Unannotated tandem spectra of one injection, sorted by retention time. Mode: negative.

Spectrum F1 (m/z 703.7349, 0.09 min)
strong (>30%): 146.9634 347.8507 374.8722
medium (5-30%): 61.9844 119.9482 147.9651 204.9253 225.9221 225.9390 231.9408 262.8860 289.8894 289.9062 289.9229 316.9082 316.9257 401.9008 417.8620 432.8234 432.8410 448.8008 459.8342 459.8553 517.7877 517.8068 533.7714 643.4147 703.7283

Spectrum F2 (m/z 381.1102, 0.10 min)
strong (>30%): 381.1117
medium (5-30%): 59.0129 61.9866 119.9467 146.9651 217.0021 353.1039 353.1251
weak (<5%): 41.9945 92.9291 94.9241 96.9583 108.0200 116.9722 118.9654 121.9432 157.1291 160.0523 167.0458 196.0424 198.9630 201.0236 211.0348 212.0484 216.9586 280.9096 283.2554 304.0686

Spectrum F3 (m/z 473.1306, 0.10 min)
strong (>30%): 146.9669 445.1439 473.1357
medium (5-30%): 59.0097 61.9866 93.0294 116.9266 117.9255 119.9452 121.0233 121.9417 143.9942 167.0276 176.9237 194.9422 201.9012 246.9791 258.9278 288.0526 299.0907 309.1963 329.9801 332.9348 374.8613 381.1172 388.0585 417.1241 445.1054

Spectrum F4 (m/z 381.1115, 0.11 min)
strong (>30%): 381.1089
medium (5-30%): 59.0151 61.9888 119.9467 146.9703
weak (<5%): 92.9277 94.9241 96.9610 113.0334 116.9783 118.9730 121.9494 179.9060 183.0387 196.0601 211.0429 212.0484 216.9172 217.0021 217.0435 280.9143 283.2625 299.2074 304.0662 304.0858 318.8849 325.1152 353.1119

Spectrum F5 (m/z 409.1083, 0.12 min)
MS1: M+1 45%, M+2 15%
strong (>30%): 59.0151 61.9866 119.9436 146.9651
medium (5-30%): 92.9264 96.9569 119.9529 121.9494 165.0143 171.1367 172.9521 192.9462 196.0503 221.0175 238.8306 255.2262 292.9526 307.1292 325.1811 365.2065

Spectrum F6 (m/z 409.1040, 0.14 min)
strong (>30%): 61.9888 146.9634 409.0990
medium (5-30%): 59.0151 96.9624 119.9452 121.9432 255.2352
weak (<5%): 61.0169 62.9862 92.0238 92.9264 94.9227 113.0558 116.9266 117.0224 119.9559 121.9494 122.9757 146.9856 148.9649 162.9397 167.0367 184.8720 185.1587 196.0385 247.0211 327.1376

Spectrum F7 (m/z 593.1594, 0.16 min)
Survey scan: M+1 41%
strong (>30%): 593.1546
medium (5-30%): 146.9703
weak (<5%): 59.0129 61.9888 108.0156 119.9467 121.0326 141.0135 148.9701 204.9253 204.9373 206.9154 206.9296 231.9429 237.8609 264.8787 276.9460 289.8105 289.8942 291.8881 310.8763 322.8390 328.9522 332.8860 338.8009 347.8534 499.1201 500.1314

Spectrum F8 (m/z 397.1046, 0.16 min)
strong (>30%): 369.1187 397.1066
medium (5-30%): 59.0140 61.9866 108.0214 108.0302 119.9452 121.9417 146.9651 194.9344 217.0021 232.9262 254.8918 254.9120 313.1100 315.1047 341.1119 342.0935 353.1251
weak (<5%): 60.0156 79.0168 96.9624 146.9737 185.0555 228.0497 232.9177 234.8840 289.0814

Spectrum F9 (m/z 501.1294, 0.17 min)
strong (>30%): 501.1343
medium (5-30%): 141.0152
weak (<5%): 59.0118 61.9866 108.0200 119.9467 143.9891 146.9634 225.9200 239.1216 268.7922 274.9899 276.8875 276.9343 313.1224 337.0032 337.2276 358.8808 358.9420 359.8904 364.8844 381.1227 397.1206 499.5628

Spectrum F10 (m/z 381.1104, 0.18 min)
strong (>30%): 61.9899 119.9482 381.1117
medium (5-30%): 59.0140 94.9255 116.9737 118.9700 121.9432 135.9653 141.0152 146.9634 154.9998 157.1221 161.0405 173.0020 179.8947 198.9035 211.0388 216.8862 216.9752 217.0042 263.0638 277.0863 283.2649 304.0662 305.0789 305.1084 326.0838

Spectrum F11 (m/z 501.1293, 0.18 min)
strong (>30%): 501.1312
medium (5-30%): 141.0119 146.9720
weak (<5%): 59.0118 96.9610 119.9406 119.9529 121.9432 170.0557 239.1260 255.2240 276.9366 358.8808 381.2242 473.1265

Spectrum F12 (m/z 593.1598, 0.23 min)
strong (>30%): 146.9651 593.1546
medium (5-30%): 61.9899 119.9436 204.9212 231.9387 349.8611
weak (<5%): 143.9875 148.9701 177.8987 206.9194 231.9494 237.8566 262.8746 288.8903 289.8966 291.9121 304.8483 320.8375 322.8289 322.8592 328.9803 331.9510 338.8138 347.8560 347.8743 349.8322 365.8378

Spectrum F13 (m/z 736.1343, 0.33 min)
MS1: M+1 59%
strong (>30%): 736.1387
weak (<5%): 61.9899 146.9669 225.9200 231.9472 347.8612 347.8796 349.8453 349.8558 374.8749 374.8885 432.8351 465.7680 465.8044 550.7430 555.8263 733.8149

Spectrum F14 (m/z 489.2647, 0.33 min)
strong (>30%): 283.1064
weak (<5%): 235.0972 235.1102 284.1098

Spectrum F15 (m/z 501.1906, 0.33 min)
strong (>30%): 501.1847
medium (5-30%): 283.1064 489.2432
weak (<5%): 61.9855 119.9467 141.0152 146.9583 221.0885 255.2329 358.8781 457.1384 473.1479

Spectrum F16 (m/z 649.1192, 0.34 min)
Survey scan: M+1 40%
strong (>30%): 649.1229
medium (5-30%): 353.0274 354.0208 380.0454 501.1784 530.0898
weak (<5%): 59.0129 141.0152 146.9634 146.9788 191.9696 204.9192 221.0760 231.9365 257.0117 271.9876 285.0105 296.0971 325.0012 341.0107 347.8560 352.0064 380.0152 395.2216 432.8380 459.0511 501.1186 606.1021

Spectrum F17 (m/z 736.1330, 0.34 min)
strong (>30%): 736.1310
medium (5-30%): 146.9634 649.1122
weak (<5%): 61.9855 231.9365 347.8481 349.8506 354.0181 354.0340 380.0317 401.8979 405.8032 413.3075 416.4213 432.8351 550.7529 635.7461 733.8149

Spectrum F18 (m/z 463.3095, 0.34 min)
strong (>30%): 179.0419 207.0670 217.0062 221.0864 235.0886 235.1037 378.2396

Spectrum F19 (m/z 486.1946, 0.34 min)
strong (>30%): 61.9910 142.0215 146.9617 207.0670 221.0843 221.0969 231.9494 235.0994 249.1125 255.2195 304.1740 395.3808 406.2251 406.2392

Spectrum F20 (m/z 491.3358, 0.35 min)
strong (>30%): 283.1088
medium (5-30%): 235.0972 284.1122 285.1125 489.2432
weak (<5%): 146.9686 221.0948 249.1169

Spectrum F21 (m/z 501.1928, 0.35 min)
strong (>30%): 501.1941
medium (5-30%): 235.1059 283.0970 283.1112 284.1074 489.2526
weak (<5%): 119.9390 141.0169 146.9600 207.0751 221.0781 225.0107 284.1192 285.1149 491.2313 492.2470

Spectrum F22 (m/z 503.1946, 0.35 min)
strong (>30%): 501.1847 503.1968
medium (5-30%): 61.9855 146.9703 221.0802 489.2495 501.1249

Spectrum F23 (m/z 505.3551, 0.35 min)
strong (>30%): 61.9899 221.0822 235.0908 235.1037 501.1784 501.2004 503.1810 503.2062
medium (5-30%): 94.9816 249.1169 299.0980 501.1154

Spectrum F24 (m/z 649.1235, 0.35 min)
strong (>30%): 146.9634 221.0885 235.0972 249.1169 285.0034 353.0142 354.0128 380.0344 387.0267 501.1941 503.1936 505.3235 530.0510 530.0769

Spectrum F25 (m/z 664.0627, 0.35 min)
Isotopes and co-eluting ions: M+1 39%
strong (>30%): 664.0649
weak (<5%): 146.9669 649.0978 649.1372 650.1221 661.9772

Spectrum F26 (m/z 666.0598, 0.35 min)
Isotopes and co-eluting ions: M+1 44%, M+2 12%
strong (>30%): 666.0615
weak (<5%): 664.0757

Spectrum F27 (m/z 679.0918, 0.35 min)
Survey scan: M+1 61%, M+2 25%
strong (>30%): 666.0543
medium (5-30%): 679.0890
weak (<5%): 667.0555

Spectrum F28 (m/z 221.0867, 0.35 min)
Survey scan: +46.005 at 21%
strong (>30%): 61.9877 79.9589 135.9801
medium (5-30%): 80.9672 98.9413 98.9497 141.1287 206.1279

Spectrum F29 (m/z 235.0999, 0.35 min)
strong (>30%): 79.9576
medium (5-30%): 61.9877 80.9697 109.0740 155.0296 155.1468 198.9016 207.1378 216.9007

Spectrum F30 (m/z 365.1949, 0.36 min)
strong (>30%): 59.0140 61.9888 65.9373 79.9551 119.9436 122.9757 145.8872 146.9651 179.9908 181.0802 207.0711 225.0697 283.1064 283.2696

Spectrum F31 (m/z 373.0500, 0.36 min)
strong (>30%): 59.0162 373.0516
medium (5-30%): 225.0823 255.2307 283.2625 293.1378 342.9960 343.9908 344.0168 356.9987

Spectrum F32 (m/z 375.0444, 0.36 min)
strong (>30%): 61.9877 146.9651 344.9948 346.0109
medium (5-30%): 59.0118 119.9421 176.9218 194.9304 227.9288 342.9960 373.0462

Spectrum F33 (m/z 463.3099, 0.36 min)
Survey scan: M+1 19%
strong (>30%): 146.9634 178.9987 179.0438 207.0650 221.0802 235.0929 375.0409
medium (5-30%): 61.9877 119.9467 179.0100 344.9975 375.0599 463.3089

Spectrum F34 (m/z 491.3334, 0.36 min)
strong (>30%): 283.1064
medium (5-30%): 235.0972 284.1145 285.1101 489.2495
weak (<5%): 282.2323

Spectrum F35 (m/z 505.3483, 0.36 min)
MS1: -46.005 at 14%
strong (>30%): 221.0802 235.0972 283.1064 284.1098 285.1220
medium (5-30%): 119.9467 146.9634 249.0992 249.1236 285.0959 285.1315 299.1053 489.2681 491.2468

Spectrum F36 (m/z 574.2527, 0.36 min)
strong (>30%): 283.1041 368.0854 489.2588
medium (5-30%): 235.1102 284.1050 299.1029 369.0889 505.2982 505.3266 574.2496

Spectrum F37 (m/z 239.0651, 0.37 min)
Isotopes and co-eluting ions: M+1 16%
strong (>30%): 59.0151 74.9949 98.9511 116.9221 157.1256 164.0699 176.8956 177.0433 178.0506 179.0645 194.0428 194.9069 207.0387 223.0316

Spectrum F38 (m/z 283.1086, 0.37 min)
strong (>30%): 283.1112
medium (5-30%): 267.0764 268.0854
weak (<5%): 59.0108 59.0183 61.9877 103.0375 185.1472 253.0601 273.0431

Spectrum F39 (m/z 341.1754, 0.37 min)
strong (>30%): 59.0194 61.9855 79.9564 94.9747 143.8998 176.9853 236.0613 341.1768
medium (5-30%): 59.0064 179.9870 199.0046 256.9982 257.0432 259.9462 283.0946

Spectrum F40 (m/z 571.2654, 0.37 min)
strong (>30%): 61.9877 146.9703 283.1088 284.1074 341.1689 341.1871 489.2556 571.2634

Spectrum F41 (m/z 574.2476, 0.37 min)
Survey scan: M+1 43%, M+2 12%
strong (>30%): 283.1112 368.0908 489.2743
medium (5-30%): 146.9686 284.1122 489.2526 489.2961 571.2701

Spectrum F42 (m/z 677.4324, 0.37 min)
strong (>30%): 283.1159 368.0800 677.4312
medium (5-30%): 489.2432 490.2850 571.2668

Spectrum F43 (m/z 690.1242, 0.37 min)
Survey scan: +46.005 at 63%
strong (>30%): 690.1221
medium (5-30%): 146.9686 677.4166 677.4459
weak (<5%): 283.1017 434.8341 646.1478

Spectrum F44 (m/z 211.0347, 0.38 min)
strong (>30%): 61.9888 78.9606 79.9576 123.0490
medium (5-30%): 64.0197 107.0089 135.0036 136.0374 164.0195 164.0321 165.0396 180.0304 211.0348

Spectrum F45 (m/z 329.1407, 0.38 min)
strong (>30%): 79.9564 234.1717 249.1857 329.1383
medium (5-30%): 65.9989 108.0229 141.0152 166.0122 180.0813 187.0065 194.0291 249.1479 285.0817

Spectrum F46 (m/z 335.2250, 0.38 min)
strong (>30%): 61.9877 96.9624 211.2103 249.1857
medium (5-30%): 59.0097 59.0172 234.1502 249.1967 255.0556 255.2307 265.0320 329.1383

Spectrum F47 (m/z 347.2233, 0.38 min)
strong (>30%): 96.9624 265.1418 347.2221
medium (5-30%): 61.9866 79.9564 79.9639 119.9498 145.8905 145.9024 146.9634 181.9870 182.0003 183.0006 211.2022 260.0708 261.9550 335.2180 335.2334

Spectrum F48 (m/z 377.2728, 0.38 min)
strong (>30%): 96.9596 293.1787 347.2221 377.2728
medium (5-30%): 61.9866 146.9686 265.1418 295.1694 333.1117 335.2180

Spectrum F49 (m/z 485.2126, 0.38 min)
strong (>30%): 134.0356 141.0202 265.1486 277.1378 421.2265 435.0949
medium (5-30%): 96.9638 121.0248 141.0102 179.0006 207.0630 233.1536 304.9194 321.1975 371.1461 377.2701 403.2568 406.2251 435.1154 435.1271 435.1828 435.2854

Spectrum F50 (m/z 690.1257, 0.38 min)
strong (>30%): 146.9737 277.1378 435.0832 485.2700 646.1156

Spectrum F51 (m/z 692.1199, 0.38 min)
strong (>30%): 692.1169
weak (<5%): 146.9634 580.3570 612.3101 648.1352 689.9450 689.9708 690.1295

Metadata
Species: Homo sapiens
Acquired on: ABI Sciex 6600 TripleTOF
Strain: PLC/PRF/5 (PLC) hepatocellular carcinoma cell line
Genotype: wild type
Material: Cultured cells
Sample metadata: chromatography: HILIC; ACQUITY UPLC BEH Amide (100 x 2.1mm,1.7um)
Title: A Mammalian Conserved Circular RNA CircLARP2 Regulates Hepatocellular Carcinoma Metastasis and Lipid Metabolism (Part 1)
